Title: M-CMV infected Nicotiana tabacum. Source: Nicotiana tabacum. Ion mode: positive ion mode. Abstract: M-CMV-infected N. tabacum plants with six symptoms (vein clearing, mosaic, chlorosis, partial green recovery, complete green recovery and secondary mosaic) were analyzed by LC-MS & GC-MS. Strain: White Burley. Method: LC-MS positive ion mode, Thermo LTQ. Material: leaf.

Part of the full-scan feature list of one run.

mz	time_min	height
282.0	0.02	2.0e4
446.1	0.51	1.7e4
350.7	0.51	1.4e4
402.9	0.51	1.3e4
689.9	0.52	2.5e4
530.0	0.52	2.3e4
567.4	0.52	2.2e4
444.2	0.52	2.1e4
482.4	0.52	1.9e4
705.8	0.52	1.8e4
625.5	0.52	1.5e4
698.1	0.52	1.5e4
424.3	0.52	1.4e4
730.8	0.52	1.3e4
675.9	0.52	1.3e4
632.0	0.52	1.3e4
616.6	0.52	1.1e4
484.6	0.52	1.1e4
416.8	0.53	3.1e4
432.2	0.53	2.9e4
255.1	0.53	2.6e4
260.9	0.53	2.5e4
529.1	0.53	2.2e4
282.9	0.53	1.9e4
755.6	0.53	1.7e4
392.2	0.53	1.7e4
429.6	0.53	1.7e4
266.0	0.53	1.6e4
493.3	0.53	1.6e4
433.2	0.53	1.4e4
487.9	0.53	1.4e4
592.9	0.53	1.4e4
824.9	0.53	1.4e4
645.7	0.53	1.3e4
535.5	0.53	1.3e4
275.9	0.53	1.1e4
920.1	0.53	1.0e4
302.3	0.53	1.0e4
508.3	0.53	1.0e4
333.1	0.53	1.0e4
512.8	0.54	3.4e4
183.0	0.54	3.1e4
203.2	0.54	2.8e4
254.0	0.54	2.5e4
533.3	0.54	2.3e4
462.2	0.54	1.8e4
509.4	0.54	1.5e4
360.9	0.54	1.5e4
857.9	0.54	1.4e4
400.5	0.54	1.4e4
345.2	0.54	1.2e4
241.1	0.54	9.8e3
177.9	0.54	3.5e4
362.0	0.54	3.2e4
415.9	0.54	3.0e4
660.7	0.54	2.8e4
603.6	0.54	2.7e4
268.1	0.54	2.5e4
402.5	0.54	2.3e4
350.3	0.54	2.1e4
126.0	0.54	2.1e4
812.2	0.54	1.9e4
418.0	0.54	1.9e4
721.1	0.54	1.8e4
536.4	0.54	1.6e4
842.7	0.54	1.5e4
582.9	0.54	1.5e4
473.0	0.54	1.5e4
707.2	0.54	1.4e4
274.0	0.54	1.4e4
891.1	0.54	1.3e4
754.7	0.54	1.3e4
917.2	0.54	1.2e4
636.1	0.54	1.1e4
892.6	0.54	1.1e4
320.8	0.54	1.1e4
285.0	0.54	1.1e4
368.2	0.54	9.9e3
796.3	0.54	9.8e3
264.7	0.55	6.0e4
221.9	0.55	5.3e4
364.7	0.55	5.0e4
232.1	0.55	2.9e4
717.8	0.55	2.8e4
379.7	0.55	2.4e4
548.0	0.55	2.0e4
503.6	0.55	2.0e4
933.9	0.55	1.9e4
408.8	0.55	1.8e4
561.1	0.55	1.8e4
258.9	0.55	1.8e4
269.0	0.55	1.6e4
723.3	0.55	1.5e4
766.4	0.55	1.4e4
378.5	0.55	1.3e4
706.8	0.55	1.1e4
177.0	0.56	5.8e4
348.6	0.56	5.0e4
155.0	0.56	4.1e4
254.5	0.56	4.0e4
222.9	0.56	3.8e4
276.8	0.56	3.5e4
230.9	0.56	3.4e4
142.2	0.56	3.3e4
687.0	0.56	2.9e4
703.8	0.56	2.6e4
709.7	0.56	2.6e4
661.8	0.56	2.5e4
306.2	0.56	2.2e4
819.7	0.56	2.1e4
495.2	0.56	2.1e4
492.3	0.56	2.1e4
762.3	0.56	2.0e4
558.1	0.56	2.0e4
776.6	0.56	2.0e4
611.0	0.56	1.9e4
888.9	0.56	1.9e4
925.2	0.56	1.9e4
401.3	0.56	1.8e4
819.1	0.56	1.8e4
741.1	0.56	1.8e4
774.1	0.56	1.6e4
555.1	0.56	1.5e4
911.8	0.56	1.4e4
682.3	0.56	1.3e4
740.2	0.56	1.2e4
638.5	0.56	1.2e4
366.5	0.56	1.2e4
160.1	0.56	5.2e4
252.0	0.56	5.0e4
209.0	0.56	4.3e4
129.1	0.56	2.9e4
188.1	0.56	2.5e4
418.5	0.56	2.1e4
644.8	0.56	2.1e4
704.2	0.56	2.0e4
734.9	0.56	1.9e4
272.9	0.56	1.9e4
468.4	0.56	1.8e4
747.3	0.56	1.8e4
606.3	0.56	1.6e4
817.1	0.56	1.5e4
289.4	0.56	1.3e4
485.0	0.56	1.3e4
595.6	0.56	1.2e4
348.1	0.57	5.3e4
212.2	0.57	4.8e4
264.0	0.57	4.7e4
161.0	0.57	2.9e4
976.5	0.57	2.5e4
538.8	0.57	2.4e4
532.0	0.57	2.4e4
790.3	0.57	2.4e4
467.4	0.57	2.2e4
833.0	0.57	2.0e4
205.9	0.57	2.0e4
192.0	0.57	2.0e4
431.7	0.57	1.9e4
490.1	0.57	1.9e4
481.6	0.57	1.8e4
821.9	0.57	1.7e4
274.8	0.57	1.6e4
797.5	0.57	1.5e4
863.3	0.57	1.4e4
671.9	0.57	1.4e4
438.3	0.57	1.2e4
429.0	0.57	1.2e4
587.6	0.57	1.2e4
305.7	0.57	1.2e4
803.2	0.57	1.1e4
953.9	0.57	1.1e4
824.3	0.57	1.1e4
731.8	0.57	1.1e4
947.7	0.57	1.0e4
134.2	0.58	6.1e4
573.1	0.58	5.6e4
589.0	0.58	5.4e4
346.8	0.58	5.4e4
475.0	0.58	5.0e4
212.8	0.58	4.4e4
574.0	0.58	4.2e4
676.9	0.58	3.7e4
528.8	0.58	3.7e4
175.9	0.58	3.6e4
591.0	0.58	3.5e4
674.9	0.58	3.2e4
968.9	0.58	3.1e4
725.0	0.58	2.8e4
531.0	0.58	2.7e4
557.1	0.58	2.5e4
673.7	0.58	2.5e4
496.7	0.58	2.4e4
488.5	0.58	2.4e4
596.8	0.58	2.4e4
445.2	0.58	2.4e4
769.8	0.58	2.2e4
848.9	0.58	2.2e4
365.7	0.58	2.2e4
658.9	0.58	2.1e4
691.3	0.58	2.0e4
